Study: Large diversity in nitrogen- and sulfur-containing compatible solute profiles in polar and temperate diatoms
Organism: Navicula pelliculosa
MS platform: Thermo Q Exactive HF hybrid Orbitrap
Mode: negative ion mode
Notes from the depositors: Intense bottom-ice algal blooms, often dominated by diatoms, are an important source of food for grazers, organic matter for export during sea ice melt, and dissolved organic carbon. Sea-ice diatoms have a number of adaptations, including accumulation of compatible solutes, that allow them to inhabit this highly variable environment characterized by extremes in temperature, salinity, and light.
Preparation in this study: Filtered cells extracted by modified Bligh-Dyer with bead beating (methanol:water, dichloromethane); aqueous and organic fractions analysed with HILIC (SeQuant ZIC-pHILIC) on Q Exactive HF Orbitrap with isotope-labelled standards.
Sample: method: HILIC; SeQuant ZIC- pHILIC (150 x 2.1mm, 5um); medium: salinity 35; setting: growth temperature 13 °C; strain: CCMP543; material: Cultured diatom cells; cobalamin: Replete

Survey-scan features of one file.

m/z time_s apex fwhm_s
172.830 565 1.6e5 12
243.028 565 9.6e4 7
210.931 566 5.3e5 8
286.912 566 1.9e5 5
130.956 566 1.9e5 6
238.995 566 1.7e5 6
327.028 566 1.4e5 7
137.033 566 1.3e5 16
201.077 566 1.1e5 12
384.987 566 9.4e4 9
269.936 566 8.7e4 10
137.891 566 8.3e4 12
88.987 566 7.7e4 10
136.032 567 6.6e5 17
61.027 567 2.2e5 10
168.836 567 2.1e5 12
115.039 567 6.5e4 12
190.012 568 1.8e5 9
146.072 568 1.3e5 6
251.071 568 1.1e5 13
225.017 568 1.0e5 12
386.984 568 9.4e4 5
60.967 569 4.1e5 4
214.081 569 2.0e5 11
227.427 569 1.9e5 7
88.003 569 1.4e5 53
161.045 569 1.3e5 21
171.066 570 3.8e5 5
118.040 570 2.6e5 4
115.052 570 2.3e5 11
119.946 570 1.5e5 11
191.056 570 9.2e4 9
283.265 570 4.2e5 70
157.123 570 2.3e5 62
203.092 570 1.8e5 16
111.055 570 1.8e5 31
287.066 570 1.1e5 9
269.100 571 2.8e5 14
61.036 571 2.3e5 28
117.018 571 1.6e5 38
89.023 571 1.5e5 15
154.035 572 3.1e5 15
114.935 572 2.9e5 37
61.005 572 2.4e5 10
147.029 572 1.9e5 31
112.039 572 1.8e5 26
171.138 572 9.4e4 12
114.032 572 8.8e4 7
75.008 573 4.3e5 23
172.046 573 3.4e5 14
146.965 573 2.1e5 14
99.019 573 1.8e5 12
152.020 573 1.4e5 14
132.867 575 6.2e5 6
145.051 575 6.1e5 9
136.051 575 5.6e5 5
148.051 575 4.8e5 5
133.051 575 4.3e5 8
122.035 575 3.9e5 4
189.077 575 3.4e5 7
128.034 575 3.3e5 38
177.078 575 2.7e5 12
124.051 575 2.4e5 8
123.901 575 2.3e5 17
95.024 575 2.0e5 16
187.062 575 1.7e5 13
125.035 575 1.7e5 12
111.019 575 1.5e5 13
92.024 577 3.3e5 15
138.066 577 1.9e5 12
172.062 577 1.1e5 6
101.060 578 1.7e5 26
95.975 578 1.5e5 17
72.008 578 1.0e5 4
61.027 578 3.0e5 13
214.080 578 2.4e5 20
112.998 578 1.7e5 67
164.035 578 1.6e5 19
113.035 578 8.7e4 4
76.990 578 8.2e4 11
80.964 579 5.4e5 22
120.056 579 3.8e5 10
130.040 579 3.5e5 5
60.979 579 3.0e5 33
147.067 579 1.9e5 20
90.009 579 1.8e5 5
198.078 579 1.5e5 8
173.046 579 1.1e5 22
210.078 579 1.1e5 5
243.028 579 7.9e4 8
227.425 580 2.0e5 28
60.979 581 2.3e5 20
227.430 581 2.0e5 21
87.044 581 1.6e5 26
206.163 581 1.2e5 27
187.097 581 9.6e4 7
61.027 582 3.0e5 11
339.904 582 1.7e5 13
284.268 583 8.4e4 10
255.233 584 4.6e5 160
